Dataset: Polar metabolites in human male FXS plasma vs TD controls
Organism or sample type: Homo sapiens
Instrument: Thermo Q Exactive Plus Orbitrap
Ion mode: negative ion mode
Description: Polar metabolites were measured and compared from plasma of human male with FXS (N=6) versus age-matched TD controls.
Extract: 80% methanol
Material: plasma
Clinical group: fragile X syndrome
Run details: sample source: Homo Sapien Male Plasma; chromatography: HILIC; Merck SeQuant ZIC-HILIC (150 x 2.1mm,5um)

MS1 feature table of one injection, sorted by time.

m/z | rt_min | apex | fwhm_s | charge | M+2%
178.061 | 2.40 | 1.8e5 | 11 | - | -
115.014 | 2.40 | 1.6e5 | 9 | - | -
185.046 | 2.40 | 1.6e5 | 7 | - | -
323.134 | 2.40 | 1.6e5 | 4 | - | -
405.265 | 2.40 | 1.5e5 | 8 | 1 | -
176.046 | 2.40 | 1.5e5 | 13 | - | -
149.060 | 2.40 | 1.4e5 | 7 | - | -
100.003 | 2.40 | 1.4e5 | 7 | - | -
126.018 | 2.40 | 1.4e5 | 11 | - | -
197.082 | 2.40 | 1.3e5 | 17 | - | -
199.097 | 2.40 | 1.2e5 | 16 | - | -
327.218 | 2.40 | 1.0e5 | 9 | - | -
397.169 | 2.40 | 1.0e5 | 7 | - | -
155.070 | 2.40 | 9.3e4 | 9 | - | -
227.093 | 2.40 | 9.1e4 | 13 | - | -
96.044 | 2.40 | 9.1e4 | 7 | - | -
175.024 | 2.40 | 9.0e4 | 7 | - | -
301.121 | 2.40 | 8.8e4 | 10 | - | -
149.993 | 2.40 | 7.7e4 | 9 | - | -
307.192 | 2.40 | 7.2e4 | 10 | - | -
283.131 | 2.40 | 7.0e4 | 4 | - | -
297.207 | 2.40 | 6.9e4 | 11 | - | -
232.059 | 2.41 | 2.1e5 | 9 | - | -
337.054 | 2.41 | 1.5e5 | 6 | - | -
431.230 | 2.41 | 1.2e5 | 5 | - | -
259.119 | 2.41 | 1.1e5 | 11 | - | -
325.202 | 2.41 | 8.3e4 | 9 | - | -
445.208 | 2.41 | 7.6e4 | 7 | - | -
378.242 | 2.43 | 6.7e5 | 6 | 1 | -
464.301 | 2.43 | 2.7e5 | 5 | 1 | -
223.134 | 2.43 | 2.3e5 | 4 | - | -
376.226 | 2.43 | 2.2e5 | 7 | 1 | -
202.108 | 2.43 | 1.9e5 | 7 | - | -
481.245 | 2.43 | 1.8e5 | 6 | 1 | -
257.176 | 2.43 | 1.8e5 | 6 | - | -
302.661 | 2.43 | 1.2e5 | 6 | - | -
241.119 | 2.43 | 1.2e5 | 42 | - | -
243.135 | 2.43 | 1.1e5 | 6 | - | -
269.176 | 2.43 | 9.6e4 | 4 | - | -
281.115 | 2.43 | 8.4e4 | 9 | - | -
281.176 | 2.43 | 8.3e4 | 6 | - | -
266.090 | 2.43 | 7.6e4 | 33 | - | -
323.187 | 2.43 | 7.1e4 | 6 | - | -
289.130 | 2.43 | 7.0e4 | 9 | - | -
231.113 | 2.43 | 6.9e4 | 4 | - | -
356.673 | 2.43 | 6.7e4 | 4 | - | -
236.093 | 2.43 | 2.9e5 | 6 | - | -
511.291 | 2.43 | 2.9e5 | 6 | 1 | -
407.280 | 2.43 | 2.6e5 | 6 | 1 | -
443.156 | 2.43 | 2.2e5 | 5 | 1 | -
627.376 | 2.43 | 1.7e5 | 4 | 1 | -
463.307 | 2.43 | 1.6e5 | 6 | - | -
525.270 | 2.43 | 1.4e5 | 6 | 1 | -
447.275 | 2.43 | 1.2e5 | 6 | 1 | -
221.074 | 2.43 | 1.1e5 | 4 | - | -
513.271 | 2.43 | 1.1e5 | 7 | - | -
455.230 | 2.43 | 8.7e4 | 4 | - | -
380.257 | 2.43 | 8.3e4 | 6 | - | -
255.135 | 2.43 | 7.7e4 | 6 | - | -
299.186 | 2.43 | 6.9e4 | 4 | - | -
474.177 | 2.43 | 6.6e4 | 6 | - | -
218.996 | 2.45 | 3.6e5 | 10 | - | -
505.208 | 2.45 | 2.5e5 | 6 | 1 | -
252.100 | 2.45 | 2.3e5 | 10 | - | -
213.963 | 2.45 | 1.8e5 | 10 | - | -
417.213 | 2.45 | 1.4e5 | 7 | - | -
227.128 | 2.45 | 1.2e5 | 9 | - | -
350.210 | 2.45 | 9.1e4 | 6 | 1 | -
84.942 | 2.45 | 8.3e4 | 9 | - | -
144.044 | 2.45 | 8.3e4 | 7 | - | -
265.108 | 2.45 | 8.2e4 | 7 | - | -
229.062 | 2.45 | 8.0e4 | 10 | - | -
321.171 | 2.45 | 7.6e4 | 7 | - | -
255.160 | 2.45 | 7.0e4 | 9 | - | -
122.897 | 2.48 | 6.2e5 | 10 | - | -
345.155 | 2.48 | 1.1e5 | 13 | - | -
303.171 | 2.48 | 7.8e4 | 6 | - | -
224.894 | 2.50 | 3.3e5 | 10 | - | -
222.897 | 2.50 | 3.0e5 | 11 | - | -
79.956 | 2.50 | 1.8e5 | 19 | - | -
118.003 | 2.50 | 1.5e5 | 49 | - | -
166.887 | 2.50 | 1.4e5 | 10 | - | -
173.990 | 2.50 | 1.3e5 | 7 | - | -
115.029 | 2.50 | 9.4e4 | 10 | - | -
164.071 | 2.50 | 7.0e4 | 16 | - | -
94.037 | 2.50 | 7.0e4 | 7 | - | -
137.023 | 2.52 | 1.4e5 | 21 | - | -
226.891 | 2.52 | 9.7e4 | 6 | - | -
169.097 | 2.55 | 4.7e5 | 56 | - | -
146.024 | 2.55 | 2.1e5 | 27 | - | -
206.996 | 2.55 | 1.5e5 | 9 | - | -
220.101 | 2.57 | 7.0e4 | 17 | - | -
247.929 | 2.57 | 6.8e4 | 16 | - | -
399.166 | 2.58 | 6.7e4 | 45 | - | -
311.005 | 2.59 | 1.8e5 | 23 | 2 | -
79.029 | 2.59 | 1.2e5 | 13 | - | -
215.056 | 2.59 | 1.2e5 | 13 | - | -
84.019 | 2.59 | 1.0e5 | 7 | - | -
155.045 | 2.59 | 9.8e4 | 30 | - | -
246.100 | 2.59 | 9.1e4 | 17 | - | -
